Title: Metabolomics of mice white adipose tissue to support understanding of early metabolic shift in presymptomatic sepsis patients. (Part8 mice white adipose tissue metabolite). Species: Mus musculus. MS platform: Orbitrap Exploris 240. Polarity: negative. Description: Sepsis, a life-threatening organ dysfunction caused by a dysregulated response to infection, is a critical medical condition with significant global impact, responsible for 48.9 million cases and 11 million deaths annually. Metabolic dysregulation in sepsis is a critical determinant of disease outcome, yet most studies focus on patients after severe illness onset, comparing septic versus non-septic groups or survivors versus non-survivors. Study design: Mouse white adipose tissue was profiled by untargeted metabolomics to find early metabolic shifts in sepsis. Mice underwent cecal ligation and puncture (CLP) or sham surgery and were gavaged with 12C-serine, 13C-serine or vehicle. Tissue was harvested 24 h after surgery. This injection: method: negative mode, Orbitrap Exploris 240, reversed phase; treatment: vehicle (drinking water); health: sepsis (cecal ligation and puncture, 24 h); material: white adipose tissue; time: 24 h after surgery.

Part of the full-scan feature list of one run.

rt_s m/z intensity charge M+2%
767 202.929 3.8e4 - -
767 133.904 3.7e4 - -
767 132.923 3.2e4 - -
768 269.877 6.1e4 - -
768 619.767 5.5e4 - -
768 525.772 3.9e4 - -
768 201.867 3.7e4 - -
768 553.876 3.6e4 - -
768 343.893 3.6e4 - -
768 256.868 3.4e4 - -
768 248.922 3.3e4 - -
768 330.899 3.2e4 - -
768 193.840 3.2e4 - -
768 192.890 3.2e4 - -
768 483.792 3.2e4 - -
769 102.934 7.8e4 - -
769 333.864 4.2e4 - -
769 667.704 3.3e4 - -
769 191.946 3.7e4 - -
769 221.842 3.2e4 - -
770 174.926 4.8e4 - -
770 121.923 4.7e4 - -
770 319.890 4.1e4 - -
770 251.938 4.1e4 - -
770 550.800 3.3e4 - -
770 414.851 3.2e4 - -
771 790.696 3.7e4 - -
771 218.868 3.2e4 - -
771 206.855 4.5e4 - -
771 123.911 3.3e4 - -
771 193.997 3.2e4 - -
772 186.888 4.0e4 - -
772 522.777 3.2e4 - -
773 748.724 4.2e4 - -
773 166.994 4.0e4 - -
773 118.993 3.4e4 - -
773 561.865 3.1e4 - -
773 744.785 3.1e4 - -
773 162.934 4.4e4 - -
773 450.843 3.6e4 - -
774 124.891 4.1e4 - -
774 690.749 3.6e4 - -
774 136.906 3.5e4 - -
774 451.808 3.4e4 - -
775 251.915 3.6e4 - -
776 102.934 9.2e4 - -
776 159.887 4.7e4 - -
776 189.889 3.6e4 - -
776 302.874 3.4e4 - -
776 616.768 3.4e4 - -
776 539.826 3.3e4 - -
777 126.874 4.4e4 - -
777 452.923 3.9e4 - -
777 147.942 3.5e4 - -
777 517.780 3.3e4 - -
777 314.848 4.5e4 - -
777 117.000 3.4e4 - -
777 204.974 3.4e4 - -
778 518.831 5.1e4 - -
778 384.873 4.3e4 - -
778 178.904 4.2e4 - -
778 297.925 4.0e4 - -
778 816.710 3.4e4 - -
778 535.807 3.3e4 - -
779 175.962 5.4e4 - -
779 404.954 3.6e4 - -
779 517.241 4.2e4 - -
779 340.203 3.4e4 - -
779 538.801 3.2e4 - -
780 620.123 4.4e4 - -
780 546.195 4.0e4 - -
781 474.193 1.8e5 1 -
781 487.170 8.5e4 - -
781 526.137 6.9e4 - -
781 542.180 6.4e4 - -
781 490.111 4.8e4 - -
781 458.129 4.6e4 - -
781 452.140 4.1e4 - -
781 492.109 4.0e4 - -
781 528.134 3.8e4 - -
781 398.887 3.6e4 - -
781 536.166 9.4e4 - -
781 503.156 5.4e4 - -
781 384.935 5.1e4 - -
781 172.894 5.0e4 - -
781 501.155 4.0e4 - -
782 477.141 1.4e5 1 37
782 766.053 1.2e5 1 26
782 756.025 7.1e4 - -
782 429.267 6.3e4 - -
782 500.156 3.8e4 - -
782 186.934 3.4e4 - -
783 102.933 7.4e4 - -
783 101.981 3.4e4 - -
784 616.769 3.9e4 - -
784 130.984 3.7e4 - -
784 256.868 3.6e4 - -
784 557.814 3.1e4 - -
785 266.896 3.7e4 - -
785 306.908 3.6e4 - -
785 131.944 3.5e4 - -
785 309.857 4.3e4 - -
785 372.900 4.0e4 - -
785 330.899 3.4e4 - -
786 223.901 1.3e5 - -
786 102.934 8.3e4 - -
786 147.947 3.7e4 - -
786 550.799 3.1e4 - -
787 241.914 5.3e4 - -
787 201.867 4.8e4 - -
787 297.925 3.3e4 - -
787 157.863 3.2e4 - -
787 192.890 3.2e4 - -
787 154.974 4.3e4 - -
787 407.879 3.7e4 - -
787 606.786 3.3e4 - -
787 556.720 3.2e4 - -
788 212.921 5.4e4 - -
788 124.891 4.5e4 - -
789 218.952 3.9e4 - -
789 437.814 3.4e4 - -
790 507.876 3.9e4 - -
790 168.836 3.6e4 - -
790 579.812 3.5e4 - -
790 860.678 3.3e4 - -
790 690.750 3.3e4 - -
791 327.906 4.3e4 - -
791 149.004 4.1e4 - -
791 250.884 4.1e4 - -
791 343.893 3.3e4 - -
791 285.853 3.2e4 - -
791 582.881 3.2e4 - -
791 544.819 4.9e4 - -
791 133.904 4.1e4 - -
791 357.922 3.9e4 - -
791 121.923 3.8e4 - -
791 178.960 3.5e4 - -
791 191.946 3.2e4 - -
792 519.778 4.4e4 - -
792 308.864 4.3e4 - -
792 306.908 3.9e4 - -
793 219.952 1.1e5 - -
793 468.816 4.2e4 - -
793 193.997 3.8e4 - -
793 238.858 3.3e4 - -
793 214.880 3.2e4 - -
793 320.834 3.1e4 - -
793 766.694 3.3e4 - -
793 414.851 3.2e4 - -
794 498.785 4.9e4 - -
794 790.696 3.6e4 - -
794 397.138 3.3e4 - -
795 525.772 3.2e4 - -
795 219.951 1.1e5 - -
795 462.878 8.8e4 - -
795 219.845 4.9e4 - -
795 289.895 4.7e4 - -
795 403.849 3.8e4 - -
795 262.858 3.4e4 - -
795 218.868 3.4e4 - -
795 343.893 3.2e4 - -
795 186.888 3.1e4 - -
796 223.901 1.4e5 - -
796 147.947 5.3e4 - -
796 690.749 3.5e4 - -
796 778.711 3.3e4 - -
796 128.871 3.1e4 - -
797 330.827 3.2e4 - -
797 102.934 7.4e4 - -
798 624.707 4.4e4 - -
798 302.874 3.5e4 - -
798 179.903 3.4e4 - -
798 384.873 4.3e4 - -
798 136.872 3.2e4 - -
799 271.874 4.1e4 - -
799 538.826 3.6e4 - -
799 117.000 3.5e4 - -
799 535.808 3.2e4 - -
800 102.934 7.8e4 - -
800 251.938 3.4e4 - -
800 320.834 3.3e4 - -
800 340.203 3.2e4 - -
800 216.870 3.3e4 - -
800 608.734 3.1e4 - -
801 141.936 4.1e4 - -
801 437.814 3.1e4 - -
802 417.849 4.3e4 - -
802 669.749 4.0e4 - -
802 248.922 4.2e4 - -
802 130.984 3.8e4 - -
802 611.717 3.6e4 - -
802 173.876 3.2e4 - -
802 492.794 3.2e4 - -
802 256.921 3.1e4 - -
803 206.855 4.1e4 - -
803 251.915 3.5e4 - -
803 530.791 3.2e4 - -
804 556.720 3.9e4 - -
804 299.825 3.8e4 - -
804 102.933 8.5e4 - -
804 168.836 3.4e4 - -
806 312.837 5.1e4 - -
806 426.829 4.4e4 - -
806 544.818 3.9e4 - -
806 174.926 3.7e4 - -
806 147.935 3.5e4 - -
806 330.899 3.2e4 - -
806 294.880 3.9e4 - -
807 452.923 3.8e4 - -
808 524.775 5.4e4 - -
808 464.803 4.8e4 - -
808 541.824 3.8e4 - -
808 204.974 3.5e4 - -
808 209.919 3.1e4 - -
808 159.887 4.3e4 - -
808 178.904 3.2e4 - -
810 346.864 4.0e4 - -
810 290.890 3.8e4 - -
810 324.846 3.5e4 - -
810 178.961 3.4e4 - -
810 667.704 3.1e4 - -
811 219.951 1.1e5 - -
811 790.696 3.3e4 - -
811 190.923 3.1e4 - -
811 748.725 3.1e4 - -
812 102.934 8.8e4 - -
812 357.922 3.7e4 - -
812 199.887 3.8e4 - -
812 328.891 3.1e4 - -
813 186.888 3.3e4 - -
813 463.890 3.2e4 - -
813 256.921 3.1e4 - -
814 690.750 3.3e4 - -
814 314.848 3.2e4 - -
814 102.933 6.8e4 - -
814 464.164 4.0e4 - -
814 417.850 3.6e4 - -
815 141.936 3.1e4 - -
816 117.000 3.3e4 - -
816 598.854 3.2e4 - -
816 147.947 5.2e4 - -
816 295.882 4.7e4 - -
816 132.923 4.7e4 - -
816 114.949 3.3e4 - -
817 616.769 4.4e4 - -
817 860.679 4.0e4 - -
817 348.839 4.0e4 - -
817 535.807 3.9e4 - -
817 189.889 3.5e4 - -
817 657.717 3.4e4 - -
817 321.872 3.1e4 - -
818 390.873 4.4e4 - -
818 482.811 4.3e4 - -
818 102.933 8.9e4 - -
818 778.711 3.6e4 - -
818 256.921 3.3e4 - -
819 241.914 3.2e4 - -
820 223.951 4.5e4 - -
820 123.911 3.7e4 - -
820 136.906 3.4e4 - -
820 104.929 4.2e4 - -
820 306.908 3.8e4 - -
820 507.876 3.4e4 - -
820 579.812 3.2e4 - -
821 611.718 4.8e4 - -
821 101.981 4.3e4 - -
821 266.896 3.5e4 - -
821 451.808 3.4e4 - -
821 617.767 3.3e4 - -
821 344.864 3.2e4 - -
821 462.877 6.0e4 - -
821 363.883 3.4e4 - -
821 187.097 3.4e4 - -
822 100.953 4.1e4 - -
822 181.907 3.7e4 - -
823 162.934 4.0e4 - -
823 238.858 3.2e4 - -
823 330.899 3.1e4 - -
824 407.879 3.8e4 - -
824 608.736 3.7e4 - -
824 192.890 3.6e4 - -
825 141.936 3.8e4 - -
825 324.908 3.6e4 - -
825 209.919 3.5e4 - -
825 147.939 3.5e4 - -
825 193.839 3.4e4 - -
825 641.777 3.4e4 - -
825 172.830 3.3e4 - -
825 488.779 3.1e4 - -
826 200.859 7.8e4 - -
826 312.837 5.5e4 - -
826 241.914 5.5e4 - -
826 292.883 3.6e4 - -
826 89.941 3.5e4 - -
827 102.934 8.5e4 - -
827 285.853 4.4e4 - -
827 189.889 3.7e4 - -
827 174.952 3.6e4 - -
827 228.897 3.5e4 - -
827 251.915 3.1e4 - -
828 518.831 4.0e4 - -
828 131.944 3.4e4 - -
829 672.780 5.0e4 - -
829 191.946 3.6e4 - -
829 320.834 3.3e4 - -
829 417.848 4.1e4 - -
829 343.893 3.3e4 - -
830 398.887 3.3e4 - -
830 191.843 3.2e4 - -
831 349.867 6.0e4 - -
831 257.920 4.8e4 - -
831 530.792 3.8e4 - -
831 468.816 3.8e4 - -
831 690.750 3.4e4 - -
831 147.935 3.2e4 - -
832 219.951 1.1e5 - -
832 118.993 5.2e4 - -
832 146.884 4.0e4 - -
832 244.884 3.7e4 - -
832 246.908 3.7e4 - -
832 669.750 3.7e4 - -
832 539.825 3.5e4 - -
832 363.882 3.4e4 - -
833 598.854 4.0e4 - -
833 403.850 3.2e4 - -
833 522.776 3.9e4 - -
833 541.824 3.6e4 - -
834 224.909 4.8e4 - -
834 136.906 3.5e4 - -
834 324.908 3.2e4 - -
835 426.829 3.7e4 - -
835 294.880 3.7e4 - -
835 748.724 3.4e4 - -
835 328.890 3.4e4 - -
835 276.896 3.3e4 - -
835 216.871 3.2e4 - -
835 251.938 3.9e4 - -
835 372.900 3.9e4 - -
835 154.974 3.8e4 - -
835 256.868 3.7e4 - -
835 131.944 3.6e4 - -
836 308.864 4.4e4 - -
836 483.792 3.8e4 - -
836 451.808 3.5e4 - -
837 200.859 1.0e5 - -
837 241.914 8.8e4 - -
837 312.836 4.9e4 - -
837 496.790 4.9e4 - -
837 527.808 4.0e4 - -
837 187.873 3.2e4 - -
837 321.872 3.1e4 - -
837 611.718 4.2e4 - -
837 218.952 3.7e4 - -
837 355.849 3.5e4 - -
837 302.874 3.4e4 - -
837 495.791 3.3e4 - -
838 223.901 1.1e5 - -
838 102.934 7.3e4 - -
838 557.871 4.4e4 - -
838 134.988 4.0e4 - -
838 342.825 3.5e4 - -
838 464.164 3.2e4 - -
839 793.691 4.8e4 - -
839 204.018 4.3e4 - -
839 346.864 4.0e4 - -
839 228.897 3.5e4 - -
839 193.997 3.2e4 - -
839 657.717 3.2e4 - -
839 178.904 4.2e4 - -
839 132.923 4.1e4 - -
839 608.736 4.1e4 - -
839 507.876 4.0e4 - -
839 367.877 3.4e4 - -
839 350.858 3.3e4 - -
839 327.906 3.2e4 - -
840 365.884 4.2e4 - -
840 305.870 3.8e4 - -
840 306.859 3.6e4 - -
840 544.818 3.5e4 - -
840 597.790 3.3e4 - -
841 293.179 3.4e4 - -
841 462.878 7.3e4 - -
841 256.921 3.7e4 - -
842 236.920 3.9e4 - -
842 176.949 3.7e4 - -
843 155.897 4.4e4 - -
843 403.849 3.1e4 - -
844 100.905 4.3e4 - -
844 319.890 4.1e4 - -
844 579.815 3.2e4 - -
844 101.981 3.2e4 - -
845 477.778 3.2e4 - -
845 271.874 3.9e4 - -
846 274.960 4.0e4 - -
847 241.914 7.0e4 - -
847 127.942 5.2e4 - -
847 174.952 4.8e4 - -
847 209.919 4.8e4 - -
847 182.902 3.4e4 - -
847 219.951 1.1e5 - -
